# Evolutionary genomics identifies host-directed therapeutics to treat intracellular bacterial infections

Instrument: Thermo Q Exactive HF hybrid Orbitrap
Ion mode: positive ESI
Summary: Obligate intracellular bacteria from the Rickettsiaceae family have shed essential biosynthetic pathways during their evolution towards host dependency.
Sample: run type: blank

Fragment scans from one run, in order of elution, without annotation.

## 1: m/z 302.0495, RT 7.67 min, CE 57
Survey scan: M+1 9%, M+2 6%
dominant, 50-100%:
234.062
intermediate, 10-50%:
216.779
minor, 0-10%:
127.983, 145.961

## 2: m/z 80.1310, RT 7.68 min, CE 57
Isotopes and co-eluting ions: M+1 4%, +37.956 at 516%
dominant, 50-100%:
62.089
intermediate, 10-50%:
61.092
minor, 0-10%:
60.075

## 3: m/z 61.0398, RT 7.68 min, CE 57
dominant, 50-100%:
61.040
minor, 0-10%:
50.543, 51.155, 51.869, 52.489, 53.212, 53.983, 54.090, 54.844, 55.809, 56.361, 56.831, 58.733, 59.005

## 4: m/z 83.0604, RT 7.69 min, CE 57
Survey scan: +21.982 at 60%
dominant, 50-100%:
83.060
minor, 0-10%:
75.796

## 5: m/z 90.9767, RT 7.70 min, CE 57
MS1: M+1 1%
dominant, 50-100%:
56.207, 65.039

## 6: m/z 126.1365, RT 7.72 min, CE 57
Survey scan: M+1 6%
dominant, 50-100%:
62.089
intermediate, 10-50%:
61.092, 62.095, 126.137

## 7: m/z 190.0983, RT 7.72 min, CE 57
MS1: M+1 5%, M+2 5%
dominant, 50-100%:
60.075
intermediate, 10-50%:
61.081, 144.093, 190.098

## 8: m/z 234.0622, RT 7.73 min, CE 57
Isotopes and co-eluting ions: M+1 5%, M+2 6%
dominant, 50-100%:
234.062
minor, 0-10%:
73.028, 127.983, 188.092, 204.938

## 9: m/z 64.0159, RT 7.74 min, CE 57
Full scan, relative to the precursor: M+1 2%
dominant, 50-100%:
52.865, 53.009, 54.283, 56.442

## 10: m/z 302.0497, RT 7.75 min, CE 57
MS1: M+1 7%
dominant, 50-100%:
234.062
minor, 0-10%:
54.499, 76.452, 127.983, 296.834

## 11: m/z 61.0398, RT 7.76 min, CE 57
dominant, 50-100%:
61.040

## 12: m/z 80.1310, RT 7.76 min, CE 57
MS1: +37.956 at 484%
dominant, 50-100%:
62.089
intermediate, 10-50%:
60.075, 61.092
minor, 0-10%:
58.070, 59.934
